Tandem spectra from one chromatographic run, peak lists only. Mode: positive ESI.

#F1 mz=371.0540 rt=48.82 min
111.0121 3
129.0079 9
147.0182 8
194.9398 25
241.1060 11
259.0951 40
268.7186 4
294.9450 11
310.9919 11
313.1218 3
325.2660 3
326.1568 4
328.9488 100
352.4375 8
353.0934 18
354.1897 3
355.0155 52
371.0568 6

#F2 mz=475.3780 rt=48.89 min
99.0887 37
113.0845 21
127.1620 4
141.0629 63
148.9583 13
155.0785 27
167.0294 3
169.0737 41
289.0404 100
303.0923 67
307.1774 34
317.1121 78
321.2406 24
335.2061 19
336.0391 3
419.2646 19
430.2745 6
457.3967 19

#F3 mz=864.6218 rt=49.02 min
184.0983 21
540.5034 8
560.4331 13
563.1815 7
568.3853 9
679.6340 100
681.6455 8
741.6091 9
763.5371 10
777.4750 10
779.6165 67
804.8756 8
805.5775 12
806.5873 17
819.8420 7
832.7612 7
846.6920 25
847.8125 9

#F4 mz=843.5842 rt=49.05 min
104.1068 7
125.0272 4
184.0734 100
185.0772 17
186.0774 8
198.9744 24
305.9807 15
349.2115 5
351.4158 4
511.5512 4
584.3850 5
619.2994 5
647.1947 5
664.6310 5
751.9116 5
837.7258 5

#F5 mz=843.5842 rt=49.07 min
184.1266 16
309.0804 12
362.2762 24
537.4985 12
580.3466 23
583.6499 100
603.4705 23
656.5306 13
657.7686 14
658.6962 98
671.3152 13
758.6216 28
780.6237 16
783.9270 13
784.5643 19
785.7393 25
807.4089 44
825.6809 68

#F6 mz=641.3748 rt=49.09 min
194.9453 100
269.2007 14
283.2342 11
341.3595 13
355.3356 73
456.3948 10
465.3893 10
560.4976 16
578.5789 36
580.8503 12
582.5162 17
583.5284 14
595.5577 11
596.5849 27
608.4385 10
622.5905 28
623.5292 62
624.3958 29

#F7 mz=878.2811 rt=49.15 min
266.9488 9
280.9893 24
297.0337 7
340.9999 13
355.0507 100
371.0762 33
429.0890 30
445.1069 26
503.1209 30
519.2080 9
577.0521 14
593.1943 3
791.5332 3
799.1674 4
813.9105 4
815.1554 58
819.5763 4
860.4242 3

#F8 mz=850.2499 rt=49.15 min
120.9657 20
171.0145 6
184.0732 53
185.9440 6
204.1076 7
222.0134 100
223.0167 14
281.0522 8
324.9996 7
327.8976 7
355.0705 20
411.0969 7
519.8688 6
530.3336 7
554.1098 7
573.1522 6
590.7628 7
816.6222 6

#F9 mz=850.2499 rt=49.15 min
222.0014 7
266.9903 5
281.0569 14
297.0508 4
341.0410 7
355.0584 59
371.0979 19
429.1090 16
445.0853 21
503.0936 21
519.2100 6
577.0519 13
650.5806 3
748.6265 5
813.2499 3
814.1150 8
815.1757 100
816.0658 3

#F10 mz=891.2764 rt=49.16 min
575.6353 22
606.1038 42
627.6835 21
628.6315 83
641.5184 25
755.8057 28
803.9429 49
804.6982 32
809.5627 21
810.8219 29
830.5599 31
831.6191 37
832.7206 55
833.5425 22
855.6895 21
861.0524 22
872.8071 81
873.7743 100

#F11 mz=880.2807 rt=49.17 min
281.0522 17
355.0548 82
356.0260 47
357.0370 51
371.1545 25
373.1511 20
429.0987 19
430.0995 14
431.1592 19
445.1085 27
446.1575 17
447.1974 20
503.1895 15
504.1072 14
505.0965 18
579.2248 14
793.5745 22
817.0663 100

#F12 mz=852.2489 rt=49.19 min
281.0100 5
355.0744 24
356.0598 13
357.0720 16
371.1564 7
373.1303 7
429.2376 6
431.2232 7
445.0878 5
447.1479 8
503.1199 5
504.1852 5
505.2450 7
577.1957 4
578.2203 4
793.6312 5
816.1018 12
817.1929 100

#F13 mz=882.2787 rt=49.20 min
281.0840 14
281.9575 11
355.0517 36
356.0347 39
357.0480 82
358.0475 22
359.0254 24
371.0226 11
373.0469 18
430.2175 12
447.1559 12
449.1319 13
505.1646 18
506.1521 12
794.4801 18
795.6265 19
818.2576 12
819.1866 100

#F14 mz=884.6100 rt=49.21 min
258.0425 41
262.0680 3
356.1298 5
357.1823 8
358.2245 6
359.1640 4
581.2212 4
627.6222 100
699.7196 10
783.6882 33
797.5581 9
802.7264 3
821.1842 16
824.7159 4
826.6888 5
852.7401 4
866.1895 7
866.8749 10

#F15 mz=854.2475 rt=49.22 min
184.0906 9
355.0562 16
356.0799 15
357.0741 32
358.1048 10
359.1252 9
373.2022 10
431.1369 9
447.2141 10
448.2626 6
449.1783 7
505.1935 12
507.2401 8
579.0786 6
794.5806 11
795.6062 6
818.4266 23
819.2500 100

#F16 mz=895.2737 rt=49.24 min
445.0616 24
448.2797 24
597.6132 30
628.4709 24
634.5162 32
635.3676 60
651.6002 100
710.5811 39
764.9358 31
793.6721 30
807.6715 45
810.5576 35
835.6753 45
859.8149 32
862.2729 29
876.8220 59
877.8068 64
878.8833 42

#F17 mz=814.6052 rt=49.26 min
184.0076 13
206.9580 5
544.3834 34
607.5211 2
608.6702 3
627.6174 6
628.6024 10
629.5916 100
630.4827 3
673.5674 82
674.5894 3
754.4174 3
755.5507 6
756.6270 25
782.5974 14
795.6978 3
796.6582 11

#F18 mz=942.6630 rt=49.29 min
334.1900 9
628.5930 11
638.4729 16
645.3011 10
682.6447 11
738.6797 9
796.6403 12
802.5515 16
855.4430 16
880.8318 19
882.6501 35
883.6205 16
884.6489 11
895.0291 9
898.7644 12
906.8658 9
924.6580 100
925.5809 25

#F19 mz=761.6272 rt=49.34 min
183.9947 100
185.0480 15
505.2988 6
523.2869 4
576.5326 6
620.5171 33
621.5696 5
635.6801 3
700.9612 2
702.5233 10
717.4875 3
718.4600 35
719.5601 5
725.6780 6
726.6675 4
727.8005 3
743.5879 28
744.5278 5

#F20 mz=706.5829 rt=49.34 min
124.9997 3
184.0732 100
185.0769 21
186.0776 16

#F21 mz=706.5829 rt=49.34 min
184.0625 100
185.0405 36
186.0295 29
187.0852 5
688.6588 20

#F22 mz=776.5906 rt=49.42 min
183.9690 36
385.3317 4
392.3140 7
577.5698 4
591.5411 18
593.6282 5
635.5469 100
650.6375 4
652.6743 5
716.5897 4
717.5862 22
718.6193 29
733.4730 5
741.4261 4
757.8663 4
758.6465 33
759.7192 5
776.5966 17

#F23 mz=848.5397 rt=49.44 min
184.0493 4
221.9529 100
222.8374 3
564.3472 3
603.5769 9
604.6201 57
627.5724 19
649.5569 74
650.1850 3
663.7098 2
747.5585 74
789.0120 2
789.7000 6
803.5638 2
812.8463 3
829.8878 4
830.7393 17

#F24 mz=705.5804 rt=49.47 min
124.9997 3
184.0730 100
185.0767 26
186.0774 12

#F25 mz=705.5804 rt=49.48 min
184.0223 100
185.0291 33
186.0431 13
687.6002 18

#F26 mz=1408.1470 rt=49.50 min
685.6792 2
686.6934 3
703.6527 56
704.6331 100
705.6417 58
718.7219 4
719.7061 3
807.7786 2
886.7048 29
887.7109 69
888.7109 54

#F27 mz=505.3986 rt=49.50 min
184.0672 15
221.0493 7
239.2172 6
281.0444 34
282.0204 18
283.0706 40
343.0616 9
361.3607 6
415.2443 7
417.0797 23
442.4098 8
445.4185 7
447.3259 16
459.4302 10
460.4609 32
487.4212 100
488.4514 23
496.9703 7

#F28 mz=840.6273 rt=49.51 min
183.9946 29
570.4816 5
653.5479 3
654.6132 5
655.5894 100
656.2283 4
657.4972 2
780.4785 2
781.5408 7
782.6191 35
821.8142 3
822.6735 7
823.6606 2

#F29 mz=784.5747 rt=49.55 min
183.9968 100
184.9961 24
185.9888 8
400.3182 2
643.5776 6
725.5723 6
726.6262 7
765.8909 3
766.7461 8

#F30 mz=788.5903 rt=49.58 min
184.0293 24
603.6189 67
647.5560 100
648.3145 3
729.5785 7
730.6213 4
744.6869 2
745.5442 3
769.7625 4
770.6904 11

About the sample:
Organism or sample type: Mus musculus
Mass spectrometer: LTQ Orbitrap Velos Pro
Sample: treatment: mock inoculation (PBS); method: lipidomics LC-MS/MS positive mode, LTQ Orbitrap Velos Pro; time: 1 days; material: lung
Dataset: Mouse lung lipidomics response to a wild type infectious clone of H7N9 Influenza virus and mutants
